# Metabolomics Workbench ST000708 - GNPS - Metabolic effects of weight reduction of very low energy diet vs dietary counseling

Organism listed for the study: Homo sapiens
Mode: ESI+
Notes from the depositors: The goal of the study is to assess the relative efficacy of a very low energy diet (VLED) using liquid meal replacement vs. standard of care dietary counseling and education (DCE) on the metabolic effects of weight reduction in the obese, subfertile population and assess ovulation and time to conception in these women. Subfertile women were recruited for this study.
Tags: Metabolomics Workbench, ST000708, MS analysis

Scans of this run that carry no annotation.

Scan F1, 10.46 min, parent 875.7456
858.762(46), 840.751(8), 604.535(23), 603.535(11), 602.521(100), 601.517(68), 578.520(89), 577.517(67), 576.505(94), 575.502(72)

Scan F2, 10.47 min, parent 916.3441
916.338(100), 913.417(1), 614.893(3), 613.891(28), 612.885(65), 611.878(70), 610.871(8)

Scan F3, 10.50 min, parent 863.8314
604.539(46), 603.535(20), 590.523(64), 589.518(31), 578.522(46), 577.519(25), 576.507(26), 566.521(21), 564.507(100), 563.503(64)

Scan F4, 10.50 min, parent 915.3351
915.333(100), 614.898(1), 613.886(10), 612.886(24), 611.880(40), 610.873(37), 609.866(3), 564.511(1)

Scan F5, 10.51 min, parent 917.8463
614.895(12), 613.891(100), 612.886(23), 611.882(2)

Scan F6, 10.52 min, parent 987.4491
929.750(2), 905.748(100), 601.519(2), 102.129(2), 88.112(5)

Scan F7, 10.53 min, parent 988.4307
988.430(100), 930.745(1), 928.728(2), 906.760(79), 906.709(1), 905.754(10), 88.113(12)

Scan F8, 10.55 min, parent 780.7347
780.740(97), 763.717(27), 745.630(16), 563.543(53), 537.527(33), 535.506(46), 521.465(20), 509.492(33), 507.476(100), 481.462(27)

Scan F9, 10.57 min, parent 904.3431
904.352(29), 636.946(25), 629.539(29), 607.543(37), 606.543(68), 605.536(80), 604.531(100), 603.526(68), 602.538(21), 602.516(35)

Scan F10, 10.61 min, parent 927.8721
910.795(100), 654.554(69), 653.549(27), 628.538(70), 627.535(30), 626.522(49), 606.553(68), 605.551(40), 578.523(45), 577.518(28)

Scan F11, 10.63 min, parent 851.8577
834.763(4), 606.554(9), 580.537(8), 579.535(4), 578.522(100), 577.519(66), 552.506(75), 551.504(50), 550.492(17), 549.488(9)

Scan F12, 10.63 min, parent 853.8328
608.563(5), 580.531(88), 579.527(100), 578.524(50), 577.520(12), 554.514(40), 553.511(57), 552.506(42), 551.501(18), 550.491(5)

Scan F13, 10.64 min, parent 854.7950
854.800(100), 608.571(2), 581.533(20), 580.531(29), 579.527(14), 578.523(7), 555.511(5), 554.514(15), 553.511(12), 552.506(7)

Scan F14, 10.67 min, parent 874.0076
856.748(67), 602.519(88), 602.493(56), 601.500(42), 600.499(56), 599.506(60), 577.509(73), 576.507(45), 576.488(55), 575.501(100)

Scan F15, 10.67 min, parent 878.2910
605.542(36), 604.537(73), 603.533(28), 581.540(10), 580.537(24), 579.527(50), 578.522(100), 577.517(54), 576.507(28), 575.501(12)

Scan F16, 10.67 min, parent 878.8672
861.781(10), 605.541(83), 604.538(70), 603.534(21), 581.541(30), 580.538(28), 579.525(100), 578.522(93), 577.514(62), 576.507(33)

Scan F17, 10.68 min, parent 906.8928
889.803(15), 649.515(6), 609.564(14), 608.556(28), 607.549(76), 606.544(100), 605.538(88), 604.531(51), 603.526(26), 602.522(8)

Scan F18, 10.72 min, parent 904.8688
887.800(23), 631.559(10), 630.555(6), 607.559(48), 606.555(42), 605.543(100), 604.539(86), 603.530(79), 602.524(52), 601.520(16)

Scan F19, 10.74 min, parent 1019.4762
1019.467(15), 961.799(3), 959.823(6), 959.775(15), 937.803(4), 936.805(2), 934.795(100), 933.760(8), 616.545(2), 88.116(3)

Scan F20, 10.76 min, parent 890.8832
887.973(3), 873.791(7), 617.551(36), 605.551(17), 603.535(68), 593.550(21), 591.534(100), 589.519(35), 577.519(34), 575.503(7)

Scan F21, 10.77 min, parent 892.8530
619.558(36), 618.555(21), 605.542(50), 604.537(43), 593.542(100), 592.538(88), 591.530(50), 579.526(21), 578.522(21), 577.518(25)

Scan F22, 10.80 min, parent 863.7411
863.750(100), 846.786(6), 590.547(15), 589.540(19), 588.541(9), 578.507(4), 566.553(11), 565.548(12), 564.538(12), 563.536(7)

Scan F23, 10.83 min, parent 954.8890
937.821(72), 681.583(9), 655.566(54), 653.550(100), 633.580(10), 607.563(24), 605.549(67), 579.531(6), 341.305(6), 315.268(9)

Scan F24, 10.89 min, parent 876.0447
858.793(40), 602.515(88), 590.563(22), 590.514(23), 589.557(22), 578.553(96), 577.552(53), 576.522(100), 575.536(50), 575.500(21)

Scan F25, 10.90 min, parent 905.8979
888.812(9), 632.569(13), 608.569(32), 607.567(17), 606.552(100), 605.549(65), 604.538(99), 603.534(62), 578.520(7), 576.507(6)

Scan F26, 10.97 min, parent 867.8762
865.035(3), 594.557(1), 580.538(100), 579.534(67), 578.687(2), 566.523(1), 253.251(2)

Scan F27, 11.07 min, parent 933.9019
660.601(26), 634.586(100), 633.583(52), 632.570(49), 631.566(24), 606.555(43), 605.551(24), 604.539(36), 603.535(20), 578.523(18)

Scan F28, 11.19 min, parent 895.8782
622.587(10), 621.584(5), 608.569(100), 607.566(45), 594.554(10), 593.550(5), 580.535(51), 579.534(27)

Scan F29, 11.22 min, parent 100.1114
100.114(82), 83.088(75), 70.066(2), 58.069(4), 58.035(2), 55.057(100), 53.056(2), 53.042(4)

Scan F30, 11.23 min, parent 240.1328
240.134(100), 198.125(11), 198.090(11), 180.976(18), 180.054(13), 171.084(10), 149.023(4), 127.088(89), 103.039(6), 85.041(33)
